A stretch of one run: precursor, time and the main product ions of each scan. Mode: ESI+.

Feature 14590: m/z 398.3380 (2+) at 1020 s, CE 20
41.0394 0.38 | 43.0538 0.42 | 45.0333 0.47 | 57.0697 0.43 | 60.0805 0.31 | 73.0284 0.25 | 86.0964 0.29 | 184.0724 1.00 | 205.1970 0.25 | 264.2672 0.67

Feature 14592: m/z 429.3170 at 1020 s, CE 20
57.0746 0.07 | 81.0744 0.10 | 138.1389 0.08 | 168.0225 0.03 | 185.0765 0.06 | 211.9931 0.07 | 311.2217 0.09 | 321.2078 0.07 | 385.3405 0.05 | 429.3165 1.00

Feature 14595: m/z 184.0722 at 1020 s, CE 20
72.3546 1.00 | 173.8573 1.00

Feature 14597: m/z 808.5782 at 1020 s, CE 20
146.9800 0.21 | 184.0724 1.00 | 603.5312 0.06 | 625.5124 0.06 | 626.5150 0.05 | 626.5793 0.08 | 749.5051 0.05 | 780.5474 0.07 | 806.5615 0.21 | 808.5786 0.36

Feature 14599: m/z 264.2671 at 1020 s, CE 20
57.0697 0.98 | 109.1019 0.81 | 127.0065 0.16 | 168.1436 0.40 | 264.2683 1.00

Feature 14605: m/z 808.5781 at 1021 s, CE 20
146.9803 0.23 | 184.0727 1.00 | 185.0756 0.05 | 624.4989 0.05 | 625.5130 0.07 | 806.5613 0.23 | 808.5775 0.31

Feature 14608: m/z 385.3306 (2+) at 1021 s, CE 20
43.0542 0.47 | 57.0689 0.46 | 125.0001 0.46 | 184.0727 1.00 | 192.9985 0.18 | 263.2574 0.21 | 264.2680 0.45 | 368.3843 0.19 | 387.3088 0.20 | 587.5955 0.18

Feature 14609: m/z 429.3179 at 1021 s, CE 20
142.0771 0.04 | 150.0957 0.03 | 158.9625 0.05 | 215.1744 0.06 | 237.0945 0.02 | 321.2555 0.04 | 325.3111 0.04 | 326.3125 0.04 | 429.3178 1.00

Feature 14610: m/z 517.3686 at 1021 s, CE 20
214.9643 0.02 | 264.2636 0.06 | 299.9138 0.06 | 334.0581 0.10 | 479.4182 0.05 | 517.3687 1.00

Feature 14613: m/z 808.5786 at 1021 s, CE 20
146.9805 0.24 | 184.0725 1.00 | 601.5156 0.05 | 603.5323 0.10 | 625.5161 0.05 | 626.5828 0.10 | 780.5505 0.06 | 781.5455 0.05 | 806.5639 0.16 | 808.5771 0.32

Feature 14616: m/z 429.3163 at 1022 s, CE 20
57.0698 0.13 | 81.0704 0.06 | 124.9990 0.06 | 167.0692 0.05 | 226.9485 0.04 | 313.2766 0.05 | 325.3083 0.05 | 339.2694 0.05 | 415.2157 0.06 | 429.3162 1.00

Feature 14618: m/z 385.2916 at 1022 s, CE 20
43.0547 0.33 | 57.0703 0.13 | 124.9965 0.11 | 159.1175 0.10 | 184.0726 0.35 | 185.0760 0.14 | 213.1660 0.08 | 264.2690 0.19 | 347.2277 0.07 | 385.2926 1.00

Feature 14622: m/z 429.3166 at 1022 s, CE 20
43.0546 0.08 | 90.9747 0.06 | 96.0121 0.01 | 130.0678 0.01 | 215.1763 0.08 | 226.9536 0.03 | 319.1942 0.05 | 402.9360 0.01 | 429.3165 1.00

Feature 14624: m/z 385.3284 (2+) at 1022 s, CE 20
41.0387 0.23 | 85.0991 0.31 | 93.0676 0.34 | 114.0939 0.35 | 184.0723 1.00 | 236.2339 0.25 | 264.2720 0.23 | 265.2689 0.29 | 287.2627 0.25 | 315.3032 0.26

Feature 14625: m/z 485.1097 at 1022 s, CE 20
45.0334 0.96 | 154.9851 0.06 | 169.8150 0.06 | 171.0031 0.16 | 200.2266 0.06 | 247.1995 0.09 | 281.1107 0.06 | 338.2331 0.26 | 483.3902 0.29 | 485.1074 1.00

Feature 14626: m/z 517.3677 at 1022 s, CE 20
142.0587 0.10 | 161.9331 0.02 | 253.8350 0.02 | 267.7855 0.02 | 313.2779 0.03 | 360.2072 0.05 | 419.2771 0.06 | 446.8414 0.03 | 484.3620 0.13 | 517.3672 1.00

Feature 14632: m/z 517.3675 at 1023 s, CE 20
163.0772 0.01 | 178.9802 0.01 | 299.8489 0.01 | 339.1151 0.06 | 341.2055 0.06 | 374.3483 0.06 | 418.8909 0.01 | 447.2914 0.05 | 503.3371 0.02 | 517.3700 1.00

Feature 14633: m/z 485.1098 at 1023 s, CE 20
40.9604 0.12 | 45.0338 0.30 | 106.9475 0.14 | 180.1728 0.11 | 206.9881 0.03 | 265.0968 0.03 | 293.7565 0.03 | 344.9998 0.12 | 405.2756 0.07 | 485.1098 1.00

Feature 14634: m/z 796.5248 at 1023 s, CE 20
146.9801 0.16 | 184.0723 1.00 | 603.5281 0.06 | 611.4600 0.07 | 625.5129 0.07 | 780.5500 0.14 | 781.5560 0.10 | 783.5623 0.07 | 794.5300 0.05 | 794.6011 0.07

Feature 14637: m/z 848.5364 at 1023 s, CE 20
146.9809 0.28 | 184.0728 1.00 | 597.4848 0.28 | 663.4857 0.13 | 664.5918 0.13 | 667.5256 0.14 | 780.5516 0.44 | 781.5499 0.18 | 846.6355 0.35 | 848.5345 0.26

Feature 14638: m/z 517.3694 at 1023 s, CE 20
45.0335 0.10 | 264.2653 0.10 | 503.4605 0.02 | 517.3704 1.00

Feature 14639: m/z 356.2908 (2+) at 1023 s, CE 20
41.0392 0.15 | 55.0541 0.37 | 60.0800 0.05 | 123.0995 0.15 | 166.0652 0.15 | 184.0725 1.00 | 262.2542 0.07 | 262.2866 0.09 | 354.6762 0.09 | 358.1836 0.10

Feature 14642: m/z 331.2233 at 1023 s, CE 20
43.0538 0.29 | 52.0718 0.07 | 141.8603 0.07 | 240.2657 0.30 | 268.8565 0.07 | 300.3172 0.07 | 316.9156 0.07 | 331.2216 1.00

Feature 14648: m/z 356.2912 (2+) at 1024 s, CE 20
44.0494 0.60 | 45.0332 0.72 | 55.0551 0.73 | 58.0669 0.55 | 73.0267 1.00 | 121.1020 0.67 | 124.9979 0.71 | 140.1414 0.81 | 262.2541 0.52 | 263.2601 0.57

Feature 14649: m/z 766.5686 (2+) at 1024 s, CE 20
41.0441 0.14 | 124.9974 0.14 | 146.9813 0.26 | 184.0731 1.00 | 185.0743 0.19 | 568.5068 0.20 | 752.5684 0.17 | 766.5687 0.15 | 768.5938 0.25 | 808.5751 0.18

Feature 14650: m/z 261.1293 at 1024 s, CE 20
103.4268 0.06 | 261.1297 1.00

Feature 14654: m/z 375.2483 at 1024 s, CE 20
148.0635 0.03 | 151.1121 0.07 | 284.0725 0.05 | 298.2372 0.01 | 330.2116 0.07 | 344.2377 0.05 | 375.2484 1.00

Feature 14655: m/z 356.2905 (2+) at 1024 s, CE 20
45.0323 0.50 | 56.0501 0.32 | 58.0657 0.34 | 59.9894 0.23 | 67.0544 0.29 | 83.0850 0.27 | 124.9977 0.45 | 184.0739 1.00 | 236.2407 0.21 | 289.1496 0.34

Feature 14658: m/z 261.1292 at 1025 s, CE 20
44.0494 0.23 | 57.0702 0.24 | 60.0039 0.04 | 207.1692 0.17 | 261.1284 1.00

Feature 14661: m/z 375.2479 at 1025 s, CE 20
123.8382 0.01 | 207.9854 0.03 | 307.3360 0.01 | 375.2479 1.00

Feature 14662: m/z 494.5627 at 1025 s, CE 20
41.0402 0.06 | 44.0503 0.06 | 57.0697 0.06 | 184.0727 0.07 | 255.2882 0.04 | 270.3152 0.09 | 369.3473 0.04 | 425.1355 0.04 | 436.2835 0.04 | 494.5640 1.00

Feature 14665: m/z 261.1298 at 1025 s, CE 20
71.0845 0.40 | 219.6724 0.09 | 261.1295 1.00

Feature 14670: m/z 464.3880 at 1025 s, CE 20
44.0507 0.13 | 207.0336 0.17 | 207.0781 0.08 | 209.0297 0.16 | 223.0617 0.14 | 225.0490 0.08 | 281.0533 0.11 | 299.0579 0.09 | 357.0580 0.13 | 464.3866 1.00

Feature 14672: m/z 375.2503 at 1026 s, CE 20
65.0383 0.08 | 207.9860 0.10 | 211.0326 0.15 | 239.0972 0.02 | 258.0855 0.08 | 327.7396 0.02 | 330.2768 0.05 | 332.2820 0.10 | 375.2497 1.00

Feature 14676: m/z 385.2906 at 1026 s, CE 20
57.0699 0.10 | 58.0779 0.06 | 82.0677 0.04 | 98.9826 0.04 | 125.0022 0.04 | 184.0724 0.23 | 262.2527 0.07 | 264.2672 0.07 | 265.2695 0.04 | 385.2898 1.00

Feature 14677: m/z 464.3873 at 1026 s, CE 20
44.0499 0.11 | 86.0952 0.04 | 207.0328 0.04 | 209.0369 0.05 | 223.0618 0.09 | 225.0389 0.11 | 281.0459 0.09 | 343.0203 0.04 | 355.0700 0.04 | 464.3865 1.00

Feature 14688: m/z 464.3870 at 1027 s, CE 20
133.0152 0.08 | 149.0438 0.05 | 208.0317 0.11 | 209.0285 0.05 | 210.0289 0.06 | 223.0587 0.06 | 282.0521 0.05 | 299.0524 0.07 | 366.0740 0.05 | 464.3873 1.00

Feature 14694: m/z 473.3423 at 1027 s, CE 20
135.0034 0.07 | 172.0955 0.03 | 242.1763 0.05 | 253.1879 0.07 | 429.3099 0.04 | 473.3457 1.00

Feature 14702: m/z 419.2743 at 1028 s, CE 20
69.0706 0.06 | 107.0867 0.08 | 124.9896 0.05 | 149.0228 0.06 | 374.3000 0.06 | 401.2467 0.05 | 419.2753 1.00

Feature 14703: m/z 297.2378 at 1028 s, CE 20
45.0155 0.72 | 57.0698 0.94 | 131.0088 0.14 | 159.1138 0.66 | 183.0427 0.58 | 248.9850 0.36 | 297.2391 1.00

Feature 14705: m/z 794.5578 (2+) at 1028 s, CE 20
86.0974 0.15 | 146.9814 0.17 | 184.0724 1.00 | 543.4929 0.12 | 780.5491 0.24 | 782.5631 0.12 | 792.5883 0.12 | 794.5615 0.11 | 796.5299 0.23 | 806.5602 0.15

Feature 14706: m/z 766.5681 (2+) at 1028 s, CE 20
146.9800 0.42 | 184.0728 1.00 | 543.4863 0.11 | 568.5074 0.20 | 725.5554 0.21 | 766.5663 0.36 | 768.5894 0.23 | 780.5510 0.26 | 781.5518 0.12 | 782.5621 0.15

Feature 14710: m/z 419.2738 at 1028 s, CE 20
117.0704 0.07 | 155.0060 0.06 | 173.1554 0.08 | 185.0080 0.09 | 187.0061 0.06 | 191.0318 0.08 | 245.1353 0.11 | 348.2588 0.05 | 377.1725 0.08 | 419.2728 1.00

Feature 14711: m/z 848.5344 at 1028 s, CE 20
146.9817 0.15 | 184.0721 1.00 | 575.5021 0.16 | 597.4831 0.22 | 598.4787 0.21 | 665.5070 0.34 | 721.4695 0.19 | 780.5472 0.29 | 781.5494 0.22 | 846.6329 0.73

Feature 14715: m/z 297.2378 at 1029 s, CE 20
45.0342 0.52 | 59.0473 0.29 | 89.0585 0.43 | 115.0078 0.09 | 159.1729 0.09 | 225.0410 0.21 | 297.2401 1.00

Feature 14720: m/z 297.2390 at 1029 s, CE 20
43.0555 0.55 | 45.0333 0.69 | 87.0442 0.49 | 190.9999 1.00 | 252.1293 0.60 | 297.2355 0.61

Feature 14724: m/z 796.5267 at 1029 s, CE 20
146.9814 0.22 | 147.9850 0.07 | 184.0726 1.00 | 597.4839 0.07 | 613.4845 0.06 | 780.5513 0.14 | 781.5511 0.09 | 782.5548 0.09 | 794.5991 0.11 | 796.5262 0.26

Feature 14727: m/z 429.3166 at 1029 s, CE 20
73.0271 0.03 | 90.9775 0.02 | 158.9631 0.04 | 166.0610 0.04 | 189.1250 0.03 | 191.1593 0.02 | 313.2744 0.02 | 326.3065 0.04 | 422.2849 0.03 | 429.3164 1.00

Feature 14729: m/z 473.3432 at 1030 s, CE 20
41.0377 0.15 | 59.0598 0.06 | 86.0980 0.15 | 159.1927 0.03 | 164.9224 0.19 | 263.2579 0.07 | 305.2431 0.10 | 398.6580 0.04 | 405.3440 0.09 | 473.3443 1.00

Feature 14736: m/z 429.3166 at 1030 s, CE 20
90.9752 0.02 | 180.1403 0.03 | 234.9326 0.02 | 325.3081 0.02 | 365.2200 0.03 | 379.1068 0.01 | 429.3160 1.00

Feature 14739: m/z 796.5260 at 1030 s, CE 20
71.0728 0.14 | 125.0011 0.17 | 146.9812 0.32 | 184.0720 1.00 | 613.4797 0.12 | 758.5690 0.13 | 780.5461 0.20 | 782.5603 0.16 | 794.6018 0.11 | 796.5255 0.20

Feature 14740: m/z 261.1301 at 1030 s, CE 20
61.0271 0.74 | 105.1394 0.14 | 150.1027 0.35 | 203.1421 0.62 | 228.2573 0.14 | 261.1288 1.00

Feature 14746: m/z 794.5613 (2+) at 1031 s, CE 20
146.9816 0.33 | 184.0726 1.00 | 726.5555 0.15 | 780.5461 0.52 | 781.5531 0.27 | 782.5616 0.13 | 794.5726 0.22 | 796.5220 0.24 | 796.5798 0.15 | 808.5715 0.17

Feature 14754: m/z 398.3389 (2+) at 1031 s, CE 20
57.0330 0.26 | 57.0700 0.48 | 58.0658 0.21 | 71.0729 0.34 | 71.0855 0.44 | 119.0855 0.23 | 121.0660 0.29 | 184.0729 1.00 | 262.2534 0.32 | 264.2670 0.22

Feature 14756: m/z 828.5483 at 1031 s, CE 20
146.9823 0.18 | 161.1317 0.11 | 184.0718 1.00 | 184.0881 0.16 | 623.4990 0.12 | 646.4844 0.13 | 647.5031 0.11 | 662.9666 0.12 | 810.5920 0.13 | 828.5440 0.41

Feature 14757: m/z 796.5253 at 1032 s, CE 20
146.9805 0.23 | 184.0721 1.00 | 655.6069 0.05 | 758.5648 0.08 | 759.5684 0.05 | 780.5491 0.12 | 781.5506 0.10 | 782.5551 0.08 | 783.5706 0.06 | 794.5329 0.07

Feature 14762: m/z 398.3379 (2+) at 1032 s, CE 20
41.0390 0.27 | 45.0330 0.56 | 55.0537 0.39 | 57.0697 0.55 | 71.0836 0.29 | 85.6285 0.25 | 184.0722 1.00 | 262.2525 0.26 | 264.2684 0.49 | 400.3117 0.44

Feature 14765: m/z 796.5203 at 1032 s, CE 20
40.9605 0.07 | 55.0544 0.07 | 146.9802 0.26 | 162.9548 0.09 | 184.0723 1.00 | 721.4750 0.07 | 758.5649 0.11 | 780.5488 0.28 | 783.5743 0.06 | 796.5203 0.26

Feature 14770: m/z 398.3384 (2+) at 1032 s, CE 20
55.0538 0.50 | 57.0694 0.35 | 85.1013 0.21 | 86.0961 0.21 | 125.0011 0.50 | 127.1483 0.31 | 166.0661 0.26 | 184.0725 1.00 | 264.2657 0.21 | 400.3127 0.35

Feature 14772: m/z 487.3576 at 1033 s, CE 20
53.0402 0.20 | 121.0623 0.23 | 148.9255 0.45 | 149.1340 0.28 | 312.8544 0.14 | 315.1805 0.20 | 375.2520 0.13 | 436.2810 0.12 | 445.2697 0.22 | 487.3585 1.00

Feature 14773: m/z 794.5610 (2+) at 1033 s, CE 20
146.9815 0.21 | 184.0728 1.00 | 780.5480 0.32 | 781.5516 0.29 | 782.5644 0.18 | 783.5638 0.19 | 794.5645 0.20 | 796.5184 0.18 | 796.5443 0.26 | 808.5805 0.18

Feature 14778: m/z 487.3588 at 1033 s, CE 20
46.0645 0.16 | 129.0537 0.14 | 148.9254 0.11 | 382.1978 0.03 | 424.3932 0.11 | 432.5105 0.03 | 442.4053 0.10 | 478.3345 0.17 | 487.3576 1.00

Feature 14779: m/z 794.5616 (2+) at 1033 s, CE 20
146.9815 0.41 | 184.0734 1.00 | 575.5017 0.16 | 613.4728 0.15 | 780.5447 0.39 | 782.5639 0.18 | 796.5222 0.31 | 796.5471 0.15 | 796.6181 0.16 | 797.5249 0.16

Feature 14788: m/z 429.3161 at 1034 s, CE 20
43.0177 0.07 | 45.0344 0.10 | 140.0784 0.05 | 171.1043 0.06 | 176.1319 0.01 | 192.1541 0.01 | 226.9509 0.04 | 319.1861 0.06 | 361.1409 0.03 | 429.3170 1.00

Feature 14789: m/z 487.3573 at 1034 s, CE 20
45.0324 0.14 | 71.0850 0.17 | 91.9712 0.03 | 258.7277 0.03 | 290.1713 0.03 | 341.2090 0.18 | 353.0768 0.10 | 373.2319 0.08 | 446.2781 0.12 | 487.3578 1.00

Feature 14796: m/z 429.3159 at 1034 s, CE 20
43.0175 0.24 | 71.0836 0.15 | 90.9749 0.20 | 159.0857 0.04 | 173.7910 0.04 | 199.0006 0.21 | 281.1751 0.06 | 325.3122 0.44 | 384.2286 0.29 | 429.3153 1.00

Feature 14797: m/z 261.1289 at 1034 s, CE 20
69.0703 0.30 | 214.2275 0.06 | 261.1302 1.00

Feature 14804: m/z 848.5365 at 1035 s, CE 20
146.9799 0.27 | 184.0723 1.00 | 575.5005 0.43 | 597.4824 0.59 | 598.4810 0.27 | 721.4736 0.29 | 780.5526 0.42 | 782.5661 0.24 | 846.6323 0.96 | 848.5335 0.47

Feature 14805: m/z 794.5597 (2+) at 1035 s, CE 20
146.9806 0.55 | 184.0733 1.00 | 613.4756 0.20 | 751.5666 0.14 | 780.5478 0.39 | 781.5470 0.18 | 782.5501 0.19 | 796.5345 0.19 | 796.5792 0.15 | 808.5830 0.16

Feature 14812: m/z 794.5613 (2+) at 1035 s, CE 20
146.9823 0.42 | 184.0735 1.00 | 185.0758 0.20 | 611.4607 0.24 | 780.5481 0.60 | 781.5516 0.22 | 782.5633 0.21 | 792.5842 0.20 | 796.5175 0.24 | 810.6018 0.19

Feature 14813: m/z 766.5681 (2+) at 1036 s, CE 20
146.9823 0.51 | 184.0727 1.00 | 725.5557 0.24 | 726.5497 0.34 | 751.5714 0.28 | 758.5672 0.24 | 766.5647 0.63 | 768.5452 0.18 | 768.5910 0.40 | 780.5479 0.24

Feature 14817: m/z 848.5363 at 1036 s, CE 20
146.9811 0.52 | 184.0728 1.00 | 575.5010 0.35 | 598.4835 0.30 | 665.5050 0.44 | 721.4798 0.48 | 780.5479 0.91 | 782.5602 0.53 | 846.6362 0.88 | 848.5340 0.52

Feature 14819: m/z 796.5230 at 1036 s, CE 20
57.0692 0.10 | 146.9809 0.35 | 184.0724 1.00 | 613.4782 0.13 | 738.4592 0.08 | 780.5513 0.16 | 782.5597 0.17 | 794.5312 0.10 | 794.5931 0.09 | 796.5223 0.29

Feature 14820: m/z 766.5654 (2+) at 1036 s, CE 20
146.9818 0.31 | 184.0727 1.00 | 542.4884 0.27 | 568.5004 0.29 | 753.5776 0.14 | 764.5474 0.20 | 766.5671 0.33 | 768.5490 0.32 | 768.5853 0.54 | 780.5430 0.17

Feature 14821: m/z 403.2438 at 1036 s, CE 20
43.0529 0.25 | 98.9839 0.24 | 166.0593 0.27 | 184.0723 0.52 | 262.2509 0.22 | 263.2549 0.32 | 264.2758 0.11 | 362.9176 0.24 | 381.9209 0.26 | 403.2422 1.00

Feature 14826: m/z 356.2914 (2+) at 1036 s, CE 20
41.0379 0.18 | 55.0524 0.37 | 58.0646 0.18 | 59.0486 0.20 | 93.0701 0.09 | 184.0722 1.00 | 255.1226 0.11 | 263.2549 0.17 | 284.2922 0.09 | 295.2596 0.13

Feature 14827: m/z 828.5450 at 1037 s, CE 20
146.9817 0.22 | 184.0728 1.00 | 185.0749 0.13 | 625.5066 0.13 | 645.4809 0.14 | 725.5487 0.10 | 749.5120 0.11 | 776.8346 0.10 | 812.6076 0.10 | 828.5464 0.41

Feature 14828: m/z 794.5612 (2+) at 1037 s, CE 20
146.9803 0.58 | 184.0726 1.00 | 575.5015 0.15 | 626.5846 0.11 | 780.5496 0.35 | 782.5642 0.23 | 783.5692 0.16 | 794.5680 0.13 | 796.5240 0.30 | 808.5736 0.13

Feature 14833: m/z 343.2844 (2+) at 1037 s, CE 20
43.0542 0.19 | 45.0331 0.09 | 57.0719 0.18 | 71.0858 0.10 | 86.0965 0.10 | 98.9856 0.09 | 184.0725 1.00 | 185.0778 0.12 | 264.2678 0.36 | 265.2723 0.12

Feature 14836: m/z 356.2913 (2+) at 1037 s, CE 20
41.0429 0.57 | 45.0335 0.67 | 55.0544 0.70 | 57.0699 0.35 | 59.0688 0.66 | 121.1018 0.65 | 184.0726 1.00 | 262.2520 0.64 | 263.2595 0.49 | 264.2582 0.48

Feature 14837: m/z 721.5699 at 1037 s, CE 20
184.0717 0.70 | 350.2354 0.12 | 353.2281 0.41 | 540.4687 0.21 | 542.4861 0.33 | 664.4566 0.19 | 665.4783 0.19 | 666.4812 0.28 | 719.5350 0.13 | 721.5674 1.00

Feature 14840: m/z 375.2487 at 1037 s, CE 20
43.0156 0.01 | 45.0333 0.13 | 184.0242 0.04 | 198.0264 0.01 | 207.9843 0.06 | 235.9531 0.01 | 375.2493 1.00

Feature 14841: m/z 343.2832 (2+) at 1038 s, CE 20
43.0548 0.15 | 55.0519 0.26 | 57.0695 0.33 | 69.0795 0.15 | 85.1044 0.14 | 124.9990 0.28 | 184.0720 0.90 | 256.2649 0.19 | 264.2662 1.00 | 265.2728 0.15

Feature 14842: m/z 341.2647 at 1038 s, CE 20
45.0336 0.13 | 67.0412 0.14 | 125.0006 0.11 | 151.9942 0.03 | 184.0720 0.39 | 236.2309 0.05 | 262.2481 0.08 | 263.2632 0.10 | 264.2678 0.05 | 341.2617 1.00

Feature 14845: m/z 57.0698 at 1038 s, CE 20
40.5591 1.00

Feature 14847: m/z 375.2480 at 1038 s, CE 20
98.0464 0.01 | 207.9847 0.03 | 296.1233 0.02 | 375.2483 1.00

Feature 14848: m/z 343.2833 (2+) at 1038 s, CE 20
45.0333 0.17 | 57.0698 0.34 | 60.0805 0.70 | 67.0544 0.20 | 82.0645 0.20 | 124.9971 0.34 | 184.0729 1.00 | 236.2357 0.31 | 264.2672 0.53 | 343.2818 0.16

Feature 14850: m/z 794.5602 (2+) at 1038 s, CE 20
146.9819 0.72 | 184.0721 1.00 | 542.4881 0.32 | 780.5446 0.45 | 781.5540 0.29 | 782.5567 0.42 | 792.5734 0.31 | 796.5163 0.36 | 796.5440 0.29 | 806.5602 0.33

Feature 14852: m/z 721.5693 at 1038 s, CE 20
86.0950 0.13 | 104.1074 0.12 | 186.0746 0.11 | 353.2315 0.34 | 354.2306 0.11 | 537.7074 0.11 | 542.4865 0.29 | 701.4646 0.11 | 719.5591 0.26 | 721.5721 1.00

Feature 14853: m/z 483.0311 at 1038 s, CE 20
57.0710 0.45 | 62.9814 0.49 | 131.0880 0.46 | 133.0839 0.43 | 247.2022 0.43 | 293.2052 0.36 | 345.0016 0.30 | 371.2614 0.51 | 481.2711 0.36 | 483.0298 1.00

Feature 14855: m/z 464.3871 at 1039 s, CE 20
112.0484 0.03 | 149.1337 0.02 | 243.0649 0.04 | 243.8476 0.01 | 310.1031 0.01 | 319.6748 0.01 | 341.2086 0.03 | 350.3623 0.01 | 387.0811 0.03 | 464.3884 1.00

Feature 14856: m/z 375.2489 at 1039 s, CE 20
74.9769 0.02 | 375.2492 1.00

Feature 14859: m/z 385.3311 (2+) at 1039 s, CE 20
44.0148 0.27 | 54.0353 0.38 | 60.0804 0.34 | 71.0850 0.28 | 80.0589 0.24 | 95.0855 0.38 | 131.0857 0.29 | 250.2510 0.48 | 262.2536 0.25 | 264.2670 1.00

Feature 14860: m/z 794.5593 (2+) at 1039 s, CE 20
146.9814 0.42 | 184.0733 1.00 | 185.0741 0.21 | 721.4708 0.18 | 758.5701 0.17 | 780.5470 0.41 | 782.5580 0.27 | 796.5264 0.18 | 804.5520 0.16 | 806.5660 0.31

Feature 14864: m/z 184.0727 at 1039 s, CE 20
98.9605 1.00

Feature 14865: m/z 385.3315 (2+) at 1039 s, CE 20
41.0382 0.30 | 81.0833 0.23 | 124.9983 0.22 | 126.0026 0.19 | 172.1160 0.27 | 184.0750 1.00 | 248.2379 0.23 | 264.2708 0.19 | 339.3683 0.25 | 368.3746 0.18

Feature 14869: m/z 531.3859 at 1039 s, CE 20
58.0644 0.06 | 136.9941 0.08 | 188.2223 0.02 | 277.2141 0.06 | 400.8501 0.02 | 504.2225 0.02 | 531.3820 1.00

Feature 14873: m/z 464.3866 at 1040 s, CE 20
57.0687 0.05 | 91.9893 0.01 | 110.0714 0.03 | 173.2237 0.01 | 289.6976 0.01 | 294.3144 0.01 | 312.3239 0.02 | 349.9913 0.02 | 421.9754 0.06 | 464.3864 1.00

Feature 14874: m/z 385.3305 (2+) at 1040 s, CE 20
45.0336 0.44 | 58.0731 0.23 | 86.0966 0.31 | 161.8549 0.26 | 166.0617 0.27 | 184.0746 1.00 | 236.2381 0.27 | 250.2487 0.19 | 264.2653 0.27 | 278.2406 0.24

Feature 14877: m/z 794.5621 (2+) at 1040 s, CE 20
146.9815 0.53 | 184.0725 1.00 | 611.4637 0.13 | 613.4766 0.14 | 780.5535 0.27 | 781.5487 0.24 | 782.5588 0.27 | 792.5869 0.14 | 796.5262 0.21 | 806.5643 0.14

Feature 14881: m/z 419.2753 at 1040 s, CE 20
55.0541 0.12 | 57.0688 0.08 | 90.9773 0.09 | 128.1086 0.06 | 149.0231 0.06 | 155.0086 0.12 | 184.0746 0.06 | 252.0937 0.08 | 333.1696 0.03 | 419.2753 1.00

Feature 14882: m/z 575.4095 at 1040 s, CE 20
190.0293 0.02 | 265.2536 0.05 | 266.1086 0.02 | 272.9126 0.02 | 464.3851 0.10 | 575.4111 1.00

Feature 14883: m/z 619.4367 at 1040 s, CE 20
112.9439 0.02 | 133.1017 0.07 | 164.9011 0.10 | 226.9506 0.06 | 235.1427 0.07 | 280.2654 0.12 | 327.2214 0.05 | 337.3725 0.06 | 369.3498 0.08 | 619.4354 1.00

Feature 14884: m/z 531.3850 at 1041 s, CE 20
42.0133 0.01 | 58.0647 0.06 | 142.9428 0.07 | 402.1346 0.06 | 409.3311 0.06 | 490.7820 0.01 | 531.3840 1.00

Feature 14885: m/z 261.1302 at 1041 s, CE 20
71.0864 0.16 | 101.9544 0.05 | 234.9691 0.04 | 236.1801 0.04 | 237.7988 0.04 | 261.1296 1.00

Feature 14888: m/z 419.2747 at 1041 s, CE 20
40.0413 0.02 | 43.0194 0.07 | 45.0335 0.18 | 178.1466 0.07 | 184.0733 0.09 | 249.2550 0.11 | 259.2215 0.07 | 334.1651 0.09 | 373.2351 0.07 | 419.2754 1.00

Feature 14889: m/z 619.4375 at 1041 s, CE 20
165.0906 0.06 | 184.0706 0.08 | 252.8754 0.04 | 293.2096 0.06 | 458.2610 0.06 | 483.0335 0.05 | 573.0005 0.08 | 602.7496 0.07 | 617.4442 0.05 | 619.4347 1.00

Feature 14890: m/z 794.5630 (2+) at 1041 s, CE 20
146.9811 0.49 | 184.0728 1.00 | 725.5476 0.10 | 780.5486 0.32 | 781.5476 0.19 | 782.5560 0.13 | 796.5214 0.22 | 806.5671 0.18 | 808.5767 0.16 | 835.6599 0.11

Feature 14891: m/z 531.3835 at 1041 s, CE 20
58.0656 0.10 | 71.0847 0.13 | 184.8896 0.04 | 263.2602 0.07 | 337.8608 0.02 | 355.0400 0.08 | 394.3752 0.02 | 531.3842 1.00

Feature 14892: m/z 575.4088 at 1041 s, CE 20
161.1223 0.07 | 204.1173 0.01 | 369.1749 0.01 | 369.4014 0.03 | 398.2495 0.07 | 421.3871 0.03 | 456.3322 0.03 | 464.3842 0.05 | 531.3902 0.02 | 575.4077 1.00

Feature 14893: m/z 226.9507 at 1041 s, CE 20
45.0325 0.50 | 53.7985 0.21 | 87.8229 0.21 | 93.0662 1.00 | 95.5106 0.21

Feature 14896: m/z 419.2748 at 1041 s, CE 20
73.0286 0.04 | 86.0951 0.09 | 116.0530 0.06 | 155.0101 0.05 | 229.0708 0.03 | 326.8809 0.01 | 334.1710 0.07 | 419.2744 1.00

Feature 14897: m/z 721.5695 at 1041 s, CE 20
146.9806 0.42 | 184.0727 0.40 | 353.2293 1.00 | 362.2740 0.27 | 369.3503 0.35 | 459.7357 0.29 | 540.4724 0.38 | 542.4871 0.42 | 664.4678 0.50 | 721.5687 0.80

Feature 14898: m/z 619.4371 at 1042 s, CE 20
148.9310 0.07 | 184.0725 0.05 | 280.2597 0.07 | 339.3648 0.05 | 499.3538 0.04 | 504.9885 0.04 | 548.4018 0.07 | 585.9019 0.09 | 617.4509 0.05 | 619.4368 1.00

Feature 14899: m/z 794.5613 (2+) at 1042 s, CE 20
146.9809 0.68 | 184.0718 1.00 | 575.5005 0.16 | 725.5452 0.16 | 780.5474 0.49 | 781.5497 0.19 | 796.5423 0.19 | 804.5457 0.17 | 809.5792 0.17 | 809.6429 0.18

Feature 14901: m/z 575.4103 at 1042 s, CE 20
42.0411 0.05 | 69.0703 0.06 | 424.3964 0.04 | 428.3140 0.04 | 464.3830 0.06 | 468.0425 0.04 | 474.3729 0.03 | 501.5155 0.04 | 573.4515 0.04 | 575.4117 1.00

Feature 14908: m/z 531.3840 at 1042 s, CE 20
46.0645 0.09 | 124.9990 0.13 | 141.1461 0.08 | 217.0294 0.02 | 463.2167 0.05 | 531.3841 1.00

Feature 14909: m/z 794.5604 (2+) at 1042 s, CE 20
146.9812 0.53 | 184.0724 1.00 | 725.5477 0.18 | 780.5485 0.40 | 782.5644 0.17 | 792.5682 0.17 | 796.5328 0.19 | 805.5533 0.14 | 806.5621 0.25 | 809.6393 0.14

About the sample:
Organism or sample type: Homo sapiens
Acquired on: Bruker TIMS tof MS
Preparation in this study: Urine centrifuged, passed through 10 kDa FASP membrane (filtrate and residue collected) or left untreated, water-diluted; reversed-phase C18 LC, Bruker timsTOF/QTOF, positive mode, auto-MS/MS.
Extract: FASP residue (concentrate)
Material: urine
Sample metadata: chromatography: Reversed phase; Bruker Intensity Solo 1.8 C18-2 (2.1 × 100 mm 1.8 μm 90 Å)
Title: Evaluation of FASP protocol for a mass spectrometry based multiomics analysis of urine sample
